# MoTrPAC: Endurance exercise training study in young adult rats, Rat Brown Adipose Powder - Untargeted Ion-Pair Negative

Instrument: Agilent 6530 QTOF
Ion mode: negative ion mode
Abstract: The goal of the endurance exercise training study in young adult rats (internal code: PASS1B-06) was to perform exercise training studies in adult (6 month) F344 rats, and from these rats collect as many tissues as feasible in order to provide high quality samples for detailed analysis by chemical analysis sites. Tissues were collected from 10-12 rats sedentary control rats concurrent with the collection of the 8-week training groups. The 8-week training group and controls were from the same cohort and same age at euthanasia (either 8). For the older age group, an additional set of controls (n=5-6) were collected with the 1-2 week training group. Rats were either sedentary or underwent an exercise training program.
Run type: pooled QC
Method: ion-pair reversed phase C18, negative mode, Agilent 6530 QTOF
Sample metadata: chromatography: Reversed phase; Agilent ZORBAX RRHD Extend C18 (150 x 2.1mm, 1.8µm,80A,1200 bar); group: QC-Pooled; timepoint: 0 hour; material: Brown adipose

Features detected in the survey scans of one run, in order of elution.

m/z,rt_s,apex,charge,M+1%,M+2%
349.076,232,2.0e3,-,-,-
316.979,235,3.8e3,-,-,-
141.017,237,6.6e3,-,-,-
529.924,237,3.9e3,-,-,-
531.921,237,2.4e3,-,-,-
558.965,237,2.3e3,-,-,-
638.974,237,2.1e3,-,-,-
299.007,238,5.4e3,-,-,-
598.956,238,2.4e3,-,-,-
340.994,238,2.3e3,-,-,-
449.918,238,2.1e3,-,-,-
480.985,239,4.3e3,-,-,-
398.982,239,4.2e3,-,-,-
456.995,239,2.8e3,-,-,-
434.951,239,2.6e3,-,-,-
318.976,239,2.1e3,-,-,-
374.992,240,4.3e3,-,-,-
556.971,240,3.6e3,-,-,-
516.954,240,3.2e3,-,-,-
410.939,240,2.5e3,-,-,-
381.009,241,4.7e3,1,23,-
447.922,241,3.7e3,-,-,-
511.952,241,3.3e3,-,-,-
435.965,241,2.7e3,-,-,-
476.963,241,2.5e3,-,-,-
353.962,241,2.0e3,-,-,-
510.934,241,1.9e3,-,-,-
463.012,242,2.9e3,-,-,-
422.997,243,2.9e3,-,-,-
232.869,245,2.7e3,-,-,-
611.925,246,2.0e3,-,-,-
429.949,247,4.6e3,-,-,-
159.940,247,1.9e3,-,-,-
416.979,248,2.5e3,-,-,-
605.911,248,2.3e3,-,-,-
593.952,248,1.9e3,-,-,-
392.965,249,3.7e3,-,-,-
431.944,249,2.3e3,-,-,-
234.976,250,8.6e3,-,-,-
574.951,250,2.6e3,-,-,-
492.946,250,2.3e3,-,-,-
687.912,250,2.2e3,-,-,-
482.981,250,2.1e3,-,-,-
232.975,250,2.0e3,-,-,-
532.923,251,2.0e3,-,-,-
474.968,252,4.4e3,1,18,-
130.945,252,4.3e3,-,-,-
347.946,252,3.8e3,-,-,-
267.935,252,3.5e3,-,-,-
282.085,252,3.2e3,-,-,-
498.983,252,3.2e3,-,-,-
576.939,252,2.3e3,-,-,-
59.015,252,2.3e3,-,-,-
412.934,252,2.2e3,-,-,-
368.923,252,2.1e3,-,-,-
394.962,252,2.1e3,-,-,-
236.972,253,4.2e3,-,-,-
118.926,253,2.6e3,-,-,-
455.994,253,2.5e3,-,-,-
365.919,254,5.6e3,-,-,-
117.929,254,2.7e3,-,-,-
132.030,257,6.4e3,-,-,-
136.044,257,2.5e3,-,-,-
115.921,257,2.5e3,-,-,-
231.956,258,5.2e3,-,-,-
287.050,258,4.7e3,1,11,-
317.980,258,3.8e3,1,32,-
291.063,258,3.2e3,-,-,-
303.015,258,2.7e3,-,-,-
307.029,258,2.5e3,-,-,-
320.989,258,2.2e3,-,-,-
143.977,258,2.0e3,-,-,-
436.053,259,2.8e3,-,-,-
324.999,259,2.1e3,-,-,-
200.974,259,2.0e3,-,-,-
321.993,259,1.9e3,-,-,-
229.998,260,2.8e3,-,-,-
422.928,262,2.0e3,-,-,-
199.851,263,2.4e3,-,-,-
400.979,265,2.0e3,-,-,-
141.017,266,5.0e3,-,-,-
374.993,266,3.6e3,-,-,-
232.870,266,1.9e3,-,-,-
392.965,267,4.3e3,-,-,-
474.968,267,3.3e3,-,-,-
159.941,267,2.3e3,-,-,-
429.949,268,3.3e3,1,20,-
316.979,268,2.8e3,-,-,-
456.995,268,2.3e3,-,-,-
556.970,269,2.0e3,-,-,-
289.883,269,2.0e3,-,-,-
365.136,270,2.5e3,-,-,-
511.953,270,2.3e3,-,-,-
347.947,272,3.6e3,-,-,-
340.998,272,1.9e3,-,-,-
165.006,273,6.4e3,-,-,-
266.947,273,2.2e3,-,-,-
197.032,274,7.0e3,-,-,-
167.021,275,7.7e3,-,-,-
504.937,275,2.1e3,-,-,-
346.056,276,4.8e3,-,-,-
331.091,276,4.3e3,-,-,-
431.067,276,2.4e3,-,-,-
586.045,276,2.0e3,-,-,-
173.102,277,6.0e3,-,-,-
436.149,277,3.7e3,-,-,-
404.065,277,3.4e3,-,-,-
349.065,277,2.6e3,-,-,-
422.037,277,2.6e3,-,-,-
413.094,277,2.5e3,-,-,-
518.153,277,2.4e3,-,-,-
369.194,277,2.3e3,-,-,-
103.921,277,2.3e3,-,-,-
419.030,277,2.3e3,-,-,-
353.165,277,2.0e3,-,-,-
500.003,277,1.9e3,-,-,-
164.072,278,9.0e3,-,-,-
451.114,278,5.7e3,-,-,-
360.163,278,4.5e3,-,-,-
246.075,278,3.8e3,-,-,-
340.034,278,2.9e3,-,-,-
351.133,278,2.8e3,-,-,-
509.032,278,2.7e3,-,-,-
255.104,278,2.7e3,-,-,-
173.962,278,2.6e3,-,-,-
372.992,278,2.6e3,-,-,-
442.084,278,2.3e3,-,-,-
454.122,278,2.0e3,-,-,-
550.237,278,2.0e3,-,-,-
460.144,278,2.0e3,-,-,-
397.044,278,2.0e3,-,-,-
536.125,278,2.0e3,-,-,-
292.992,278,1.9e3,-,-,-
124.008,279,7.0e3,-,-,-
322.061,279,5.3e3,-,-,-
337.026,279,4.3e3,-,-,-
255.106,279,3.1e3,-,-,-
338.031,279,2.0e3,-,-,-
280.104,280,2.4e3,-,-,-
504.937,285,2.0e3,-,-,-
574.947,289,2.0e3,-,-,-
308.099,290,6.9e3,-,-,-
421.031,291,2.0e3,-,-,-
449.917,292,2.4e3,-,-,-
398.982,293,3.0e3,-,-,-
408.024,293,2.4e3,-,-,-
353.963,294,2.0e3,-,-,-
381.010,295,2.8e3,-,-,-
516.956,298,2.6e3,-,-,-
447.922,299,4.1e3,-,-,-
523.906,299,2.2e3,-,-,-
975.208,301,5.1e3,1,35,-
368.923,301,2.4e3,-,-,-
997.190,301,2.4e3,1,43,-
627.018,301,2.3e3,-,-,-
569.103,302,7.9e3,1,27,-
286.061,302,3.5e3,-,-,-
603.041,302,3.4e3,1,29,-
660.054,302,2.6e3,-,-,-
774.167,302,2.4e3,1,42,-
657.949,302,2.1e3,1,64,-
966.000,303,7.3e3,-,-,-
365.919,303,7.0e3,-,-,-
1155.979,303,4.8e3,-,-,-
236.972,303,3.8e3,-,-,-
645.090,303,3.5e3,1,32,-
1062.018,303,3.2e3,-,-,-
955.971,304,5.1e3,-,-,-
982.997,304,4.2e3,-,-,-
1035.938,304,2.4e3,-,-,-
434.952,304,2.1e3,-,-,-
525.006,310,3.2e3,-,-,-
447.063,310,3.0e3,-,-,-
526.009,310,3.0e3,1,47,-
448.066,310,2.5e3,1,38,-
605.910,310,2.2e3,-,-,-
463.024,310,2.1e3,-,-,-
529.925,313,3.3e3,-,-,-
232.976,313,2.0e3,-,-,-
373.992,314,2.0e3,-,-,-
312.078,315,3.4e3,-,-,-
480.988,315,3.1e3,-,-,-
485.030,315,1.9e3,-,-,-
130.945,317,6.5e3,-,-,-
189.957,317,2.9e3,-,-,-
435.966,317,2.8e3,-,-,-
504.934,318,2.5e3,-,-,-
455.994,318,1.9e3,-,-,-
299.006,319,4.3e3,-,-,-
679.193,319,3.2e3,-,-,-
251.974,319,3.1e3,-,-,-
118.925,319,2.8e3,-,-,-
249.978,320,5.6e3,-,-,-
134.047,320,4.8e3,-,-,-
267.935,320,4.5e3,-,-,-
367.915,320,3.5e3,-,-,-
132.924,320,2.8e3,-,-,-
415.062,320,2.6e3,-,-,-
428.018,320,2.2e3,-,-,-
543.022,320,2.1e3,-,-,-
